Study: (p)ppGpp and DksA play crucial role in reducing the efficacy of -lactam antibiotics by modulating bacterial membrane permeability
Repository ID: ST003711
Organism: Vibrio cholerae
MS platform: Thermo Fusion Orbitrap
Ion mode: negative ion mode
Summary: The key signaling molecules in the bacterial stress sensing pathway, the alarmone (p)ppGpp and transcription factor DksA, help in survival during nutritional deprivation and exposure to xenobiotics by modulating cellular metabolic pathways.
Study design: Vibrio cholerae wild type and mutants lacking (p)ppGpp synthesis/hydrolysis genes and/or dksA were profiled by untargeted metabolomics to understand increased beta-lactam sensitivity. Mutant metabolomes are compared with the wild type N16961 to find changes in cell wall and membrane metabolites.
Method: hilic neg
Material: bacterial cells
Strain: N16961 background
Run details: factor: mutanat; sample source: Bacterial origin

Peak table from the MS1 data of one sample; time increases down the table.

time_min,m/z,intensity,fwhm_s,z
18.77,199.098,4.7e3,52,-
18.77,163.076,4.4e3,11,-
18.80,142.051,8.1e3,224,-
18.83,112.040,5.4e3,137,-
18.83,530.850,4.4e3,86,-
18.86,129.056,3.7e4,24,-
18.89,157.087,3.4e4,56,1
18.92,105.019,3.2e4,207,-
18.94,215.033,5.3e3,57,-
18.94,590.814,4.7e3,28,-
18.97,124.040,1.5e4,351,-
18.97,91.003,1.3e4,61,-
18.97,127.015,8.6e3,126,-
18.97,426.878,5.8e3,65,-
18.97,114.056,4.8e3,156,-
18.97,155.046,4.7e3,40,-
18.97,410.910,4.7e3,56,-
19.00,145.087,1.2e4,613,-
19.00,686.812,4.6e3,84,-
19.03,148.061,6.9e3,102,-
19.06,98.967,4.8e4,16,-
19.06,129.056,4.0e4,29,-
19.06,115.040,4.0e4,84,-
19.06,113.024,9.3e3,84,-
19.06,96.009,8.1e3,18,-
19.06,227.165,5.0e3,21,-
19.12,136.040,7.4e3,73,-
19.12,444.941,5.2e3,86,-
19.12,306.854,5.0e3,112,-
19.12,133.950,4.5e3,56,-
19.15,143.071,3.7e4,76,-
19.15,157.051,4.9e3,314,-
19.18,438.868,4.6e3,109,-
19.21,157.087,3.2e4,30,-
19.21,229.002,1.0e4,65,-
19.24,98.025,2.9e4,107,-
19.24,264.961,1.5e4,368,-
19.24,86.025,8.1e3,37,-
19.24,127.040,6.5e3,32,-
19.27,167.877,2.2e4,113,-
19.27,114.019,1.3e4,421,-
19.30,136.991,8.1e3,167,-
19.30,270.208,4.9e3,12,-
19.33,158.912,2.9e4,51,-
19.36,160.911,3.0e4,83,-
19.36,169.877,1.9e4,129,-
19.36,171.874,6.9e3,80,-
19.36,214.949,5.5e3,11,-
19.39,228.005,1.3e4,227,-
19.39,113.035,8.6e3,45,-
19.39,230.924,7.6e3,169,-
19.39,169.875,7.6e3,113,-
19.39,295.228,5.7e3,11,-
19.39,221.971,5.0e3,128,-
19.39,418.724,4.6e3,11,-
19.39,150.056,4.5e3,27,-
19.39,514.819,4.4e3,30,-
19.42,178.843,1.0e4,88,-
19.42,309.175,9.7e3,11,-
19.42,395.130,9.3e3,7,-
19.42,232.979,7.5e3,97,-
19.42,421.227,7.2e3,7,-
19.42,173.957,4.5e3,98,-
19.45,293.180,3.3e4,12,-
19.45,409.146,2.1e4,9,-
19.45,299.259,1.2e4,11,-
19.45,240.916,9.4e3,53,-
19.45,323.169,8.6e3,7,-
19.45,385.102,6.4e3,9,-
19.45,270.216,4.6e3,133,-
19.45,227.983,4.6e3,42,-
19.48,241.217,3.8e4,11,1
19.48,267.233,1.6e4,7,-
19.48,423.162,1.4e4,9,-
19.48,84.009,1.3e4,12,-
19.48,122.036,8.8e3,32,-
19.48,271.228,7.9e3,20,-
19.48,566.770,7.0e3,36,-
19.48,194.906,6.4e3,58,-
19.48,399.117,6.0e3,7,-
19.48,99.020,5.9e3,44,-
19.48,158.090,4.7e3,23,-
19.51,224.166,2.6e4,98,-
19.51,157.052,1.0e4,12,-
19.51,309.280,6.9e3,9,-
19.51,321.211,6.8e3,9,-
19.51,120.057,6.3e3,62,-
19.51,240.798,4.5e3,46,-
19.51,588.751,4.5e3,49,-
19.51,313.239,4.4e3,7,-
19.54,172.958,3.6e4,118,-
19.54,168.980,1.2e4,107,-
19.54,108.020,7.7e3,25,-
19.54,202.960,7.5e3,57,-
19.54,646.793,5.1e3,41,-
19.54,156.005,5.0e3,67,-
19.54,152.046,4.8e3,28,-
19.54,242.913,4.6e3,14,-
19.57,83.025,3.8e4,268,-
19.57,234.150,3.7e4,11,-
19.57,220.971,3.2e4,123,-
19.57,352.213,2.9e4,12,1
19.57,328.169,2.4e4,12,1
19.57,95.025,1.1e4,104,-
19.57,97.041,1.0e4,48,-
19.57,362.938,9.6e3,140,-
19.57,212.989,9.5e3,162,-
19.57,132.057,8.8e3,27,-
19.57,107.025,8.3e3,20,-
19.57,235.121,7.9e3,9,-
19.57,136.051,6.2e3,48,-
19.57,121.041,4.4e3,23,-
19.60,109.041,3.0e4,50,-
19.60,106.041,2.6e4,30,-
19.60,91.030,2.5e4,57,-
19.60,337.311,1.5e4,11,-
19.60,222.968,1.5e4,123,-
19.60,311.296,1.3e4,16,-
19.60,221.155,9.9e3,14,-
19.60,110.036,8.4e3,105,-
19.60,460.915,7.8e3,95,-
19.60,130.041,6.6e3,34,-
19.60,148.051,6.3e3,32,-
19.60,534.848,6.1e3,69,-
19.60,134.036,6.1e3,35,-
19.60,144.057,5.5e3,14,-
19.60,473.218,5.0e3,21,-
19.60,178.062,4.9e3,51,-
19.63,89.024,4.1e4,55,-
19.63,467.244,2.5e4,9,-
19.63,172.063,1.0e4,28,-
19.63,436.871,8.6e3,69,-
19.63,604.725,5.3e3,62,-
19.63,208.994,4.6e3,113,-
19.63,156.057,4.5e3,14,-
19.66,116.972,4.4e4,18,-
19.66,196.994,1.4e4,101,-
19.66,148.026,1.2e4,21,-
19.66,92.025,1.2e4,83,-
19.66,157.052,1.1e4,9,-
19.66,118.041,1.1e4,51,-
19.66,156.001,9.5e3,160,-
19.66,404.953,7.4e3,12,-
19.66,206.155,6.9e3,11,-
19.66,344.931,6.8e3,69,-
19.66,420.965,6.7e3,16,-
19.66,125.899,6.2e3,83,-
19.66,144.045,5.6e3,11,-
19.69,167.983,1.5e4,561,-
19.69,414.359,1.4e4,9,-
19.69,382.886,1.1e4,11,-
19.69,171.068,8.8e3,23,-
19.69,114.936,7.1e3,37,-
19.69,442.908,6.7e3,19,-
19.69,396.902,5.4e3,11,-
19.69,85.029,4.8e3,117,-
19.69,558.892,4.8e3,59,-
19.69,422.961,4.7e3,20,-
19.69,239.060,4.5e3,27,-
19.69,262.955,4.5e3,60,-
19.72,158.970,4.3e4,53,-
19.72,179.038,3.8e4,128,-
19.72,125.900,1.1e4,32,-
19.72,244.961,9.6e3,90,-
19.72,154.947,7.7e3,55,-
19.72,394.905,6.9e3,18,-
19.72,384.883,6.3e3,34,-
19.72,72.009,5.5e3,21,-
19.72,360.944,4.8e3,16,-
19.72,148.973,4.7e3,55,-
19.72,378.892,4.7e3,16,-
19.72,141.092,4.5e3,93,-
19.72,82.030,4.4e3,53,-
19.75,164.021,9.9e3,46,-
19.75,519.349,8.1e3,14,-
19.75,409.312,6.9e3,12,-
19.75,414.851,6.2e3,43,-
19.75,324.982,5.3e3,60,-
19.75,136.941,4.8e3,97,-
19.78,123.902,2.3e4,37,-
19.78,459.327,1.6e4,16,1
19.86,394.859,1.4e4,87,-
19.86,378.886,6.6e3,34,-
19.86,225.186,4.6e3,16,-
19.86,544.741,4.5e3,30,-
19.89,296.882,2.2e4,74,-
19.89,514.819,5.3e3,55,-
19.89,414.824,4.9e3,23,-
19.89,238.911,4.5e3,27,-
19.92,540.746,8.1e3,96,-
19.92,360.932,4.6e3,9,-
19.95,368.836,3.1e4,745,-
19.95,508.801,4.5e3,21,-
19.98,115.076,4.8e4,35,-
19.98,252.893,3.5e4,87,-
19.98,466.813,1.5e4,733,-
19.98,142.996,9.7e3,73,-
19.98,448.847,8.4e3,89,-
19.98,452.818,4.7e3,62,-
19.98,169.087,4.6e3,14,-
